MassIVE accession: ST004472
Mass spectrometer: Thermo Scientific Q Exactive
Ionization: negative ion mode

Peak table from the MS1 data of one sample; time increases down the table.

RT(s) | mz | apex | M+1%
815 | 808.117 | 2.0e5 | -
815 | 130.051 | 1.4e5 | -
815 | 261.073 | 1.4e5 | -
815 | 286.050 | 1.3e5 | -
815 | 96.969 | 1.2e5 | -
815 | 109.040 | 1.1e5 | -
817 | 71.013 | 7.2e5 | -
817 | 74.004 | 4.2e5 | -
817 | 262.093 | 3.5e5 | -
817 | 635.142 | 2.2e5 | 31
817 | 279.034 | 2.2e5 | -
817 | 101.072 | 2.0e5 | -
817 | 125.035 | 1.8e5 | -
817 | 229.011 | 1.5e5 | -
817 | 205.071 | 1.5e5 | -
818 | 394.135 | 3.4e5 | 19
818 | 245.046 | 2.8e5 | -
818 | 337.057 | 1.9e5 | -
818 | 382.099 | 1.8e5 | -
818 | 118.093 | 1.7e5 | -
818 | 343.077 | 1.2e5 | -
820 | 328.058 | 6.8e5 | 11
820 | 72.993 | 6.3e5 | -
820 | 305.911 | 6.1e5 | -
820 | 145.991 | 5.6e5 | -
820 | 104.069 | 4.9e5 | -
820 | 275.021 | 3.5e5 | -
820 | 196.045 | 3.1e5 | -
820 | 383.114 | 1.8e5 | -
820 | 228.099 | 1.4e5 | -
820 | 228.049 | 1.3e5 | -
820 | 364.118 | 1.3e5 | -
820 | 94.972 | 1.2e5 | -
820 | 210.088 | 1.2e5 | -
820 | 198.052 | 1.1e5 | -
821 | 193.035 | 6.8e5 | 9
821 | 147.043 | 5.9e5 | -
821 | 308.992 | 5.3e5 | -
821 | 288.066 | 4.6e5 | -
821 | 130.051 | 3.4e5 | -
821 | 267.072 | 2.4e5 | -
821 | 254.078 | 2.3e5 | -
821 | 455.097 | 1.7e5 | -
821 | 611.144 | 1.7e5 | -
821 | 131.046 | 1.4e5 | -
821 | 315.080 | 1.2e5 | -
821 | 303.029 | 1.1e5 | -
823 | 521.131 | 5.9e5 | 22
823 | 129.067 | 5.5e5 | -
823 | 403.148 | 5.4e5 | 11
823 | 563.178 | 4.1e5 | 37
823 | 104.068 | 3.9e5 | -
823 | 276.108 | 3.7e5 | -
823 | 168.027 | 3.3e5 | -
823 | 766.107 | 2.7e5 | 17
823 | 293.099 | 1.9e5 | -
823 | 280.012 | 1.9e5 | -
823 | 155.046 | 1.3e5 | -
823 | 233.077 | 1.2e5 | -
823 | 475.111 | 1.1e5 | -
825 | 104.001 | 4.2e5 | -
825 | 563.123 | 2.8e5 | -
825 | 88.988 | 2.6e5 | -
825 | 118.013 | 1.8e5 | -
825 | 245.114 | 1.4e5 | -
825 | 114.019 | 1.3e5 | -
825 | 217.071 | 1.2e5 | -
825 | 105.032 | 1.1e5 | -
826 | 361.138 | 3.7e5 | -
826 | 292.072 | 2.9e5 | -
826 | 289.044 | 2.0e5 | -
826 | 336.050 | 1.8e5 | -
826 | 218.103 | 1.7e5 | -
826 | 132.078 | 1.3e5 | -
826 | 318.096 | 1.3e5 | -
826 | 131.981 | 1.1e5 | -
826 | 175.036 | 1.1e5 | -
828 | 184.001 | 6.2e5 | -
828 | 414.093 | 4.9e5 | -
828 | 244.022 | 3.9e5 | -
828 | 142.051 | 3.7e5 | -
828 | 135.040 | 1.4e5 | -
830 | 198.017 | 6.3e5 | -
830 | 353.077 | 2.9e5 | -
830 | 116.035 | 1.7e5 | -
830 | 335.065 | 1.3e5 | -
830 | 243.098 | 1.2e5 | -
831 | 312.025 | 7.9e5 | -
831 | 120.012 | 6.8e5 | -
831 | 112.937 | 5.2e5 | -
831 | 302.533 | 5.1e5 | 19
831 | 612.094 | 4.5e5 | -
831 | 281.978 | 4.5e5 | -
831 | 230.007 | 2.5e5 | -
831 | 203.067 | 2.5e5 | -
831 | 247.093 | 2.4e5 | -
831 | 180.078 | 2.2e5 | -
831 | 295.994 | 2.1e5 | -
831 | 258.038 | 2.0e5 | -
831 | 410.002 | 2.0e5 | -
831 | 145.098 | 1.9e5 | -
831 | 305.543 | 1.8e5 | -
831 | 217.058 | 1.7e5 | -
831 | 136.087 | 1.5e5 | -
831 | 401.527 | 1.3e5 | -
831 | 106.042 | 1.1e5 | -
833 | 78.959 | 9.3e5 | -
833 | 359.043 | 8.8e5 | 9
833 | 93.046 | 8.7e5 | -
833 | 267.963 | 7.0e5 | -
833 | 247.033 | 5.2e5 | -
833 | 281.107 | 5.0e5 | 15
833 | 110.072 | 5.0e5 | -
833 | 242.070 | 4.2e5 | -
833 | 342.070 | 3.7e5 | -
833 | 155.059 | 3.3e5 | -
833 | 261.049 | 3.0e5 | -
833 | 137.035 | 2.4e5 | -
833 | 297.060 | 2.3e5 | -
833 | 243.038 | 1.8e5 | -
833 | 204.986 | 1.5e5 | -
833 | 609.083 | 1.3e5 | -
833 | 239.968 | 1.3e5 | -
833 | 310.021 | 1.2e5 | -
833 | 269.961 | 1.1e5 | -
835 | 272.065 | 8.2e5 | 8
835 | 208.962 | 7.3e5 | -
835 | 644.029 | 6.9e5 | 24
835 | 381.988 | 4.7e5 | 10
835 | 224.165 | 4.3e5 | -
835 | 172.001 | 3.4e5 | -
835 | 442.009 | 2.9e5 | -
835 | 263.097 | 2.5e5 | -
835 | 479.965 | 2.2e5 | -
835 | 337.945 | 2.0e5 | -
835 | 742.006 | 1.6e5 | -
835 | 169.985 | 1.5e5 | -
835 | 344.895 | 1.4e5 | -
835 | 379.144 | 1.3e5 | -
835 | 379.955 | 1.3e5 | -
836 | 346.055 | 8.6e5 | -
836 | 216.027 | 6.9e5 | 11
836 | 370.042 | 2.8e5 | -
836 | 650.049 | 2.6e5 | -
836 | 397.966 | 2.5e5 | -
836 | 365.939 | 2.5e5 | -
836 | 299.989 | 2.2e5 | -
836 | 299.002 | 2.2e5 | -
836 | 457.020 | 1.9e5 | -
836 | 306.939 | 1.9e5 | -
836 | 779.961 | 1.6e5 | -
836 | 404.916 | 1.2e5 | -
836 | 241.023 | 1.1e5 | -
836 | 230.923 | 1.1e5 | -
836 | 396.979 | 1.1e5 | -
838 | 252.039 | 7.3e5 | -
838 | 134.943 | 5.7e5 | -
838 | 252.892 | 3.4e5 | -
838 | 444.032 | 3.2e5 | -
838 | 159.965 | 3.0e5 | -
838 | 184.092 | 2.2e5 | -
838 | 289.995 | 1.9e5 | -
838 | 454.918 | 1.3e5 | -
838 | 236.861 | 1.2e5 | -
838 | 388.911 | 1.1e5 | -
838 | 301.947 | 1.1e5 | -
840 | 550.877 | 7.9e5 | 12
840 | 588.833 | 6.1e5 | -
840 | 96.930 | 6.0e5 | -
840 | 354.925 | 6.0e5 | -
840 | 526.823 | 4.7e5 | -
840 | 508.885 | 3.9e5 | -
840 | 648.852 | 3.8e5 | -
840 | 492.854 | 3.6e5 | -
840 | 590.832 | 3.1e5 | -
840 | 386.836 | 2.7e5 | -
840 | 97.977 | 2.5e5 | -
840 | 468.781 | 2.5e5 | -
840 | 624.800 | 2.5e5 | -
840 | 688.812 | 2.3e5 | -
840 | 613.139 | 2.3e5 | -
840 | 492.835 | 2.2e5 | -
840 | 650.853 | 2.1e5 | -
840 | 784.787 | 2.0e5 | -
840 | 528.821 | 1.9e5 | -
840 | 160.949 | 1.9e5 | -
840 | 604.863 | 1.7e5 | -
840 | 651.095 | 1.5e5 | -
840 | 590.811 | 1.5e5 | -
840 | 442.872 | 1.2e5 | -
840 | 228.064 | 1.2e5 | -
840 | 352.735 | 1.1e5 | -
841 | 174.016 | 6.3e5 | -
841 | 171.006 | 5.1e5 | -
841 | 686.810 | 5.0e5 | -
841 | 308.795 | 3.9e5 | -
841 | 143.970 | 3.6e5 | -
841 | 646.875 | 3.4e5 | -
841 | 484.813 | 3.3e5 | -
841 | 98.964 | 3.2e5 | -
